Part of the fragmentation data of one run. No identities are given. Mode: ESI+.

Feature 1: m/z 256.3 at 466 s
(50.2,59) (116.1,64) (137.1,88)
(170.0,61) (186.9,59) (189.2,64)
(196.9,105) (199.9,66) (214.0,66)
(216.9,78) (219.7,71) (231.1,61)
(241.1,70) (256.3,999) (256.4,71)

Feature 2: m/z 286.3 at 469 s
(155.1,39) (202.1,40) (220.9,44)
(240.9,57) (247.1,47) (268.3,39)
(284.3,118) (284.3,38) (286.3,999)

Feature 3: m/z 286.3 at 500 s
(112.9,68) (127.4,75) (176.0,59)
(207.9,71) (220.9,110) (237.9,54)
(261.1,60) (269.3,62) (284.2,69)
(284.3,98) (284.3,54) (286.3,999)

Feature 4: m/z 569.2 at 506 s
(159.0,65) (226.9,168) (294.9,35)
(362.9,65) (363.9,86) (430.9,37)
(433.1,61) (456.2,41) (552.9,65)
(569.2,999) (569.3,51) (569.4,57)

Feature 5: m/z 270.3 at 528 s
(134.0,49) (155.1,57) (171.1,49)
(177.2,57) (182.1,50) (192.1,44)
(210.0,57) (227.0,45) (230.0,49)
(240.9,63) (251.2,47) (268.1,59)
(270.3,999)

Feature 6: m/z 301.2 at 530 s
(113.9,21) (128.2,21) (137.1,23)
(166.2,27) (186.9,26) (204.9,22)
(208.1,20) (219.0,20) (223.2,26)
(225.4,23) (228.9,21) (230.9,25)
(240.2,46) (242.2,25) (246.1,22)
(257.2,34) (258.2,144) (259.3,37)
(269.2,21) (275.3,24) (276.3,25)
(281.3,27) (299.1,21) (299.2,36)
(299.3,21) (301.2,127) (301.2,999)
(301.3,21)

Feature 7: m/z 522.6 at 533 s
(140.1,29) (227.0,36) (271.3,25)
(359.0,33) (452.3,28) (477.0,27)
(505.9,31) (514.8,27) (522.6,999)
(523.0,30)

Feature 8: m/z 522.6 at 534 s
(222.2,32) (226.9,31) (270.3,19)
(271.3,38) (388.8,29) (390.1,33)
(393.8,27) (407.7,30) (409.2,32)
(434.3,27) (460.2,33) (495.2,28)
(520.6,27) (522.5,27) (522.6,999)
(522.7,30)

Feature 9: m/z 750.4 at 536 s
(135.0,61) (159.0,113) (216.9,85)
(224.2,93) (235.1,81) (267.2,68)
(311.9,66) (353.9,68) (362.9,69)
(382.8,64) (438.8,78) (485.0,64)
(554.3,95) (572.9,68) (631.4,63)
(653.3,90) (692.6,64) (693.3,63)
(698.3,63) (709.4,999) (710.4,501)
(710.9,78) (711.3,75) (711.4,565)
(712.4,276) (713.4,88) (736.9,69)
(750.4,95)

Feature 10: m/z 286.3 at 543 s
(158.1,40) (166.2,33) (167.4,62)
(172.1,47) (207.1,33) (220.7,34)
(220.9,79) (249.2,35) (262.0,42)
(263.9,33) (283.5,40) (284.3,202)
(284.3,93) (286.2,34) (286.2,35)
(286.3,999)

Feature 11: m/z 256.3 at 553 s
(95.0,70) (113.0,95) (122.4,62)
(123.1,55) (140.0,90) (151.0,81)
(189.2,60) (195.9,81) (197.1,65)
(215.5,89) (216.1,63) (233.0,76)
(241.0,63) (250.3,65) (256.3,999)

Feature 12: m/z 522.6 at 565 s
(183.4,17) (184.9,17) (184.9,15)
(201.0,20) (201.9,15) (216.1,19)
(270.3,23) (271.1,15) (271.3,11)
(288.5,18) (312.9,13) (320.9,15)
(321.9,9) (323.2,15) (382.3,13)
(388.8,15) (388.9,16) (450.1,20)
(463.9,14) (483.2,14) (495.7,17)
(506.5,14) (519.3,16) (520.6,14)
(522.6,999)

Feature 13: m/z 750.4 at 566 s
(218.9,32) (227.0,33) (242.9,32)
(288.9,59) (335.1,35) (367.3,32)
(381.3,29) (383.3,34) (386.2,39)
(430.9,32) (492.9,31) (522.6,46)
(687.0,31) (687.8,32) (692.6,30)
(693.3,62) (694.4,39) (696.6,39)
(708.6,37) (709.4,999) (709.6,44)
(710.4,519) (710.5,39) (711.4,610)
(712.4,230) (713.4,30) (747.9,45)
(750.4,37)

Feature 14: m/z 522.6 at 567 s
(184.9,16) (251.0,16) (270.3,32)
(271.3,18) (288.9,19) (315.2,19)
(321.9,17) (330.8,16) (381.3,24)
(388.9,21) (402.7,15) (409.2,20)
(441.7,15) (466.5,19) (508.6,18)
(522.4,11) (522.5,10) (522.6,999)
(522.7,16) (522.7,17) (522.8,15)

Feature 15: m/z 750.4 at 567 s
(226.9,76) (331.1,41) (351.1,40)
(427.4,36) (458.3,50) (489.2,38)
(543.8,39) (631.4,38) (635.7,35)
(638.9,34) (639.3,36) (656.3,41)
(692.3,38) (693.3,91) (694.3,72)
(695.2,34) (697.3,34) (709.4,999)
(709.9,35) (710.4,401) (711.4,702)
(711.6,41) (712.2,41) (712.4,238)
(714.4,38) (746.8,40) (750.4,67)
(750.5,53)

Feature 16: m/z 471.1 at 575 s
(116.0,87) (118.0,48) (128.1,46)
(172.1,286) (200.9,48) (208.1,48)
(288.0,55) (395.2,47) (458.6,48)
(468.5,59) (469.3,46) (469.4,51)
(471.0,48) (471.1,999) (471.3,90)

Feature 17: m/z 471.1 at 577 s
(71.5,81) (116.1,201) (157.1,58)
(172.1,409) (173.1,85) (174.1,61)
(266.9,68) (268.0,68) (280.5,68)
(286.0,66) (287.0,65) (289.0,61)
(292.2,68) (309.1,83) (356.1,68)
(395.2,68) (402.2,80) (407.8,83)
(449.0,106) (458.3,93) (467.7,110)
(467.8,106) (468.2,65) (469.1,60)
(469.3,70) (469.4,83) (471.1,999)
(471.3,125)

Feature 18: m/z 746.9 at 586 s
(95.1,31) (159.0,28) (226.9,63)
(251.2,35) (301.2,42) (356.6,28)
(456.8,33) (467.2,30) (521.2,37)
(525.8,33) (538.8,38) (540.9,29)
(613.8,30) (646.4,29) (653.3,27)
(680.6,33) (693.3,50) (693.8,32)
(694.3,38) (704.5,31) (709.4,999)
(709.7,30) (710.4,378) (711.4,181)
(713.5,29) (715.2,32) (715.4,30)
(746.7,28)

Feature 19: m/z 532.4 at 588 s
(91.0,67) (133.1,115) (210.1,108)
(226.9,82) (232.1,74) (275.2,69)
(288.9,69) (294.9,72) (298.7,84)
(320.2,104) (332.8,76) (350.9,76)
(402.3,84) (406.3,87) (406.8,82)
(421.3,98) (494.5,74) (513.8,91)
(525.3,74) (529.8,72) (529.9,56)
(530.4,76) (530.5,72) (532.4,999)

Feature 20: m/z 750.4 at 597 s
(137.5,27) (317.1,20) (631.4,39)
(651.6,21) (653.3,49) (693.3,58)
(694.4,38) (695.4,24) (709.4,999)
(710.1,23) (710.4,468) (711.4,392)
(712.3,22) (712.4,149) (713.4,46)
(747.8,25) (748.5,21)

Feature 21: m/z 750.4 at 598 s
(315.1,22) (333.1,23) (693.4,55)
(694.4,20) (695.3,41) (706.7,24)
(709.4,999) (709.6,22) (710.3,24)
(710.4,422) (711.4,377) (711.5,20)
(712.4,217) (713.4,50) (747.8,23)
(750.4,22)

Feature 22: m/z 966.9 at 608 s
(226.9,98) (245.9,66) (253.9,53)
(256.0,63) (288.9,72) (350.1,56)
(373.3,62) (379.9,56) (408.7,59)
(434.2,62) (442.8,81) (465.2,56)
(468.3,63) (481.2,61) (488.9,61)
(493.2,56) (493.2,62) (494.6,999)
(495.3,771) (495.6,719) (496.3,260)
(496.6,147) (624.9,58) (660.9,55)
(760.7,55) (803.0,62) (851.8,55)
(942.2,56)

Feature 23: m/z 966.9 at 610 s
(201.0,80) (227.0,240) (228.0,86)
(242.9,108) (243.9,142) (362.9,80)
(431.9,84) (437.2,88) (466.2,86)
(480.6,80) (488.8,84) (489.8,80)
(492.6,99) (494.6,999) (495.3,108)
(495.6,270) (496.1,97) (496.6,117)
(497.6,82) (566.9,80) (575.2,101)
(766.8,86) (780.6,82) (784.9,82)
(832.3,88) (861.8,80) (864.2,97)
(899.6,80)

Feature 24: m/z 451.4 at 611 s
(108.0,43) (159.0,47) (160.5,54)
(177.1,38) (179.0,42) (226.9,37)
(233.1,39) (239.0,51) (351.3,49)
(381.3,67) (382.3,45) (413.3,88)
(451.3,50) (451.4,999)

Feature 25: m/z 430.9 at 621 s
(91.0,106) (117.0,86) (157.0,84)
(159.0,177) (225.2,77) (227.0,999)
(241.2,80) (252.9,97) (272.3,80)
(320.9,60) (333.1,77) (362.9,104)
(366.8,82) (384.6,86) (412.4,80)
(428.7,95) (429.2,77) (429.4,135)
(431.2,55)

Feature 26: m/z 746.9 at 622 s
(159.0,23) (159.1,24) (217.8,27)
(227.0,59) (287.2,23) (294.9,32)
(331.1,27) (352.9,24) (379.9,25)
(381.3,22) (441.3,24) (488.2,24)
(489.0,24) (496.6,25) (498.9,28)
(521.2,26) (654.3,29) (654.8,26)
(693.3,65) (694.4,23) (698.0,27)
(709.4,999) (710.4,323) (711.4,133)
(713.6,24) (744.8,31) (744.9,22)
(746.8,77)

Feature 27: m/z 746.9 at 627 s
(92.0,23) (159.0,23) (201.0,45)
(227.0,45) (310.0,23) (362.9,27)
(404.2,22) (430.9,24) (447.9,22)
(472.9,35) (476.9,30) (484.8,26)
(493.8,23) (495.6,22) (522.6,35)
(540.9,27) (564.9,21) (576.4,24)
(592.8,32) (593.8,26) (654.3,24)
(693.4,62) (694.4,45) (704.6,24)
(709.4,999) (710.4,283) (711.4,165)
(746.9,84)

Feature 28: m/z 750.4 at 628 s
(159.0,36) (320.9,21) (332.8,25)
(332.9,21) (447.2,26) (487.2,26)
(633.5,24) (654.3,30) (693.4,46)
(694.4,53) (695.4,45) (696.4,21)
(709.4,999) (710.4,457) (710.5,23)
(710.9,21) (711.4,626) (712.4,204)
(713.4,47) (714.4,24) (750.4,33)
(750.5,21)

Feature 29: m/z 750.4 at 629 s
(159.0,20) (159.0,24) (227.0,27)
(326.9,21) (347.1,23) (352.9,26)
(362.9,43) (444.9,23) (487.2,23)
(494.6,26) (549.0,26) (614.9,21)
(615.1,23) (651.0,23) (671.0,20)
(693.4,110) (695.3,28) (708.7,21)
(709.4,999) (709.6,20) (710.4,495)
(711.4,523) (712.4,221) (713.4,62)
(713.5,26) (746.8,26) (747.8,53)
(750.4,32)

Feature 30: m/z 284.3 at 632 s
(67.0,60) (194.9,66) (207.1,78)
(223.1,51) (230.9,75) (265.2,56)
(266.3,62) (282.2,50) (282.3,51)
(284.3,999)

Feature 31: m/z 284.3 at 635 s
(97.1,51) (125.1,61) (133.8,45)
(142.0,47) (143.8,67) (159.0,47)
(202.1,46) (218.9,45) (233.9,50)
(236.2,60) (241.1,49) (268.3,50)
(279.9,60) (281.1,47) (282.2,51)
(284.3,59) (284.3,999) (284.3,51)

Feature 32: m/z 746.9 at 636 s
(159.0,43) (227.0,124) (242.9,39)
(273.1,30) (343.2,36) (362.9,73)
(405.2,35) (409.2,29) (430.9,49)
(446.8,29) (456.8,36) (472.8,33)
(494.6,53) (498.9,31) (508.4,34)
(610.9,32) (653.3,34) (656.8,32)
(680.2,29) (693.3,43) (694.4,30)
(709.4,999) (710.3,32) (710.4,508)
(711.4,246) (744.8,58) (746.6,30)
(746.8,62)

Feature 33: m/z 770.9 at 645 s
(108.4,93) (159.0,111) (177.0,95)
(195.4,93) (227.0,999) (227.0,121)
(229.0,79) (242.9,89) (294.9,85)
(336.7,79) (354.9,91) (362.9,204)
(363.9,85) (368.1,71) (413.3,144)
(420.9,71) (430.9,425) (472.9,71)
(495.6,81) (498.9,324) (499.9,99)
(566.9,243) (599.3,71) (634.9,206)
(647.0,99) (681.8,79) (702.9,109)
(770.8,119)

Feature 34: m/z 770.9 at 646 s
(110.8,96) (159.0,351) (187.2,67)
(227.0,999) (227.0,65) (227.0,67)
(295.9,69) (298.9,75) (349.1,72)
(359.9,80) (362.9,225) (430.9,260)
(437.2,69) (439.5,70) (447.9,83)
(465.2,82) (466.9,65) (498.9,327)
(500.9,75) (503.1,65) (521.3,64)
(566.9,302) (595.5,65) (634.9,229)
(635.0,72) (636.8,91) (702.9,67)
(770.8,93)

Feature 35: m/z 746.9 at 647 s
(91.0,26) (159.0,101) (201.0,40)
(227.0,49) (240.2,32) (310.9,29)
(320.9,26) (349.8,25) (362.9,28)
(372.2,25) (387.2,25) (442.9,26)
(473.3,26) (474.9,25) (477.8,28)
(693.4,63) (694.3,25) (695.4,30)
(703.8,28) (709.4,999) (709.7,25)
(709.8,25) (710.4,260) (711.2,25)
(711.4,159) (743.4,26) (746.9,96)
(747.0,35)

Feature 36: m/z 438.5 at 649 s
(97.2,29) (159.0,25) (159.0,31)
(187.2,31) (237.0,27) (242.3,34)
(242.8,33) (243.3,33) (301.2,18)
(311.5,25) (312.9,26) (315.1,26)
(329.2,42) (371.2,17) (379.4,31)
(406.2,40) (406.7,35) (420.7,30)
(424.1,25) (435.7,32) (438.3,25)
(438.4,21) (438.5,999) (438.7,30)
(438.8,30)

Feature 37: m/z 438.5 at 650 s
(135.1,31) (185.9,29) (186.2,34)
(204.2,29) (221.0,32) (226.9,37)
(242.3,41) (243.3,32) (243.3,33)
(253.1,33) (264.1,35) (301.2,79)
(371.2,44) (422.8,31) (436.2,42)
(438.3,28) (438.3,28) (438.4,34)
(438.5,999) (438.6,34)

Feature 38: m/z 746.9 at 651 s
(159.0,29) (201.0,28) (227.0,82)
(243.9,28) (336.9,31) (337.9,31)
(362.9,46) (385.2,37) (430.9,42)
(441.3,27) (472.9,29) (476.5,29)
(494.6,61) (515.9,28) (519.3,28)
(543.0,31) (566.9,31) (582.3,28)
(674.4,30) (693.3,85) (703.7,28)
(709.4,999) (710.3,43) (710.4,289)
(711.4,163) (744.4,34) (744.8,37)
(746.9,174)

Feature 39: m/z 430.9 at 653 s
(68.6,32) (91.0,29) (103.3,29)
(109.8,35) (129.3,32) (135.0,31)
(136.1,37) (136.6,30) (159.0,168)
(160.0,32) (164.8,30) (182.9,30)
(205.0,38) (209.2,33) (225.0,30)
(227.0,999) (228.0,130) (229.0,35)
(294.9,75) (295.0,41) (320.2,32)
(362.9,59) (384.3,35) (428.2,37)
(429.3,44) (431.2,64) (431.2,32)
(431.3,33)

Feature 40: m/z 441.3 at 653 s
(186.2,60) (214.3,75) (238.9,54)
(241.0,62) (301.2,86) (306.9,65)
(307.2,74) (362.3,60) (371.2,74)
(406.7,68) (431.9,78) (438.5,999)
(438.6,54) (439.5,509) (441.3,739)
(441.5,59)

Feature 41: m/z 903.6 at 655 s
(159.0,70) (201.0,88) (227.0,999)
(294.9,120) (300.9,72) (306.9,75)
(310.0,70) (362.9,230) (363.9,86)
(381.3,74) (430.9,198) (485.0,79)
(498.9,192) (538.2,83) (565.2,115)
(566.9,126) (607.3,135) (625.3,164)
(634.9,119) (702.9,110) (728.8,79)
(735.5,72) (770.8,81) (792.8,83)
(825.3,70) (857.8,77) (885.6,183)
(903.6,239)

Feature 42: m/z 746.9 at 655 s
(86.2,47) (140.1,40) (218.9,46)
(227.0,80) (242.9,45) (264.1,40)
(269.8,36) (294.9,43) (389.8,48)
(430.9,48) (441.3,40) (442.3,40)
(447.9,61) (456.8,40) (492.4,42)
(494.6,100) (517.4,35) (521.2,56)
(524.8,40) (526.8,38) (558.8,40)
(655.3,36) (693.3,37) (694.3,57)
(709.4,999) (710.4,379) (711.4,194)
(746.9,160)

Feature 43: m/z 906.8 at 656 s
(167.7,94) (216.9,90) (227.0,999)
(227.9,87) (362.9,161) (364.9,78)
(425.9,90) (430.9,270) (494.6,78)
(498.9,104) (538.2,92) (549.7,82)
(565.2,177) (566.9,95) (566.9,116)
(608.3,108) (624.9,80) (625.3,94)
(626.3,127) (634.9,227) (646.8,95)
(702.9,184) (770.9,193) (799.8,88)
(862.8,83) (903.6,142) (904.6,153)
(906.6,82)

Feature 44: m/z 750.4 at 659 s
(108.0,25) (149.0,24) (159.0,26)
(161.0,24) (174.9,27) (176.0,30)
(227.0,49) (232.9,26) (320.9,32)
(324.3,34) (362.9,46) (390.8,25)
(442.2,30) (446.9,31) (524.8,27)
(693.4,49) (693.9,35) (694.3,52)
(695.4,28) (709.4,999) (710.4,430)
(710.5,31) (711.4,527) (712.4,267)
(713.4,34) (747.9,30) (750.4,27)
(750.5,31)

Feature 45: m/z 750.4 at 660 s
(159.0,30) (167.2,29) (227.0,90)
(320.9,59) (329.2,29) (401.2,29)
(404.9,35) (475.0,27) (494.6,28)
(515.9,32) (523.2,31) (629.7,33)
(653.3,32) (678.5,29) (680.9,27)
(693.3,47) (694.3,55) (695.3,70)
(709.4,999) (710.4,523) (711.4,532)
(712.4,289) (713.4,38) (746.8,50)
(747.5,38) (747.8,44) (748.9,30)
(750.5,37)

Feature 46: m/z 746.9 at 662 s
(211.1,28) (227.0,74) (250.2,26)
(308.9,25) (362.9,35) (435.0,26)
(444.9,31) (472.9,28) (478.1,28)
(540.9,26) (578.8,30) (582.8,25)
(610.9,25) (631.5,26) (654.3,24)
(665.7,26) (693.3,85) (694.3,59)
(695.4,24) (704.1,26) (706.9,31)
(709.4,999) (710.4,530) (711.4,148)
(712.4,42) (744.8,43) (746.8,139)
(747.0,28)

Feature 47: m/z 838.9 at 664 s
(117.1,73) (134.9,77) (159.0,95)
(182.2,79) (223.8,82) (226.9,999)
(228.0,73) (291.2,71) (294.9,141)
(347.2,71) (362.9,250) (421.4,77)
(430.9,71) (430.9,406) (498.8,80)
(498.9,166) (517.4,98) (555.8,71)
(566.9,436) (567.9,86) (634.0,73)
(634.9,288) (702.9,491) (703.9,122)
(738.3,105) (770.8,116) (771.9,73)
(775.9,73)

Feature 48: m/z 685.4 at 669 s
(159.0,52) (169.2,23) (200.9,22)
(205.1,31) (227.0,125) (289.9,24)
(294.9,28) (295.9,24) (311.9,23)
(326.9,24) (366.9,28) (399.0,26)
(411.2,22) (430.9,50) (453.4,21)
(463.9,24) (476.3,21) (477.8,25)
(497.3,20) (498.9,16) (549.9,26)
(566.9,23) (669.7,21) (670.8,28)
(685.4,999) (685.6,32)

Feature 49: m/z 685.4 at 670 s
(91.0,11) (159.0,17) (160.0,10)
(227.0,24) (243.9,16) (255.0,8)
(257.1,10) (301.2,7) (343.9,8)
(345.2,8) (362.9,9) (383.8,7)
(398.0,9) (430.9,14) (447.9,8)
(452.3,9) (466.3,9) (469.9,8)
(481.9,11) (522.6,15) (549.5,9)
(645.9,8) (650.9,9) (664.5,8)
(683.6,8) (685.3,11) (685.4,999)
(685.6,14)

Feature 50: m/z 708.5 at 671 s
(226.9,123) (242.9,86) (245.0,80)
(302.2,106) (342.2,84) (361.1,86)
(362.9,118) (369.2,94) (370.1,96)
(372.2,82) (439.2,221) (440.2,214)
(495.3,503) (496.3,196) (497.3,102)
(551.3,396) (552.3,298) (574.9,92)
(607.4,149) (663.4,501) (664.4,198)
(687.5,100) (705.5,198) (706.5,131)
(707.0,166) (708.5,999) (708.6,125)
(708.6,102)

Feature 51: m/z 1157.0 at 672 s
(159.0,55) (226.9,117) (259.1,46)
(354.9,47) (362.9,70) (379.9,53)
(430.9,49) (447.9,60) (459.1,47)
(494.6,999) (495.6,323) (495.7,47)
(496.6,92) (501.4,53) (634.9,55)
(636.9,56) (682.3,46) (685.4,48)
(804.1,50) (805.2,61) (819.8,47)
(947.0,46) (974.8,49) (1018.5,47)
(1077.8,53) (1079.8,47) (1113.8,49)
(1157.0,119)

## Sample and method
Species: Cyanobacteria
Instrument: maXis
Preparation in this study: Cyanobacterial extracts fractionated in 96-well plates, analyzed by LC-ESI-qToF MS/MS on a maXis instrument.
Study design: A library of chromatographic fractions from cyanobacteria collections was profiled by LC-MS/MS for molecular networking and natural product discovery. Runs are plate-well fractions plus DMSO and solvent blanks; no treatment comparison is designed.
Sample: method: LC-ESI-qToF MS/MS, maXis
Dataset: Cyanobacteria
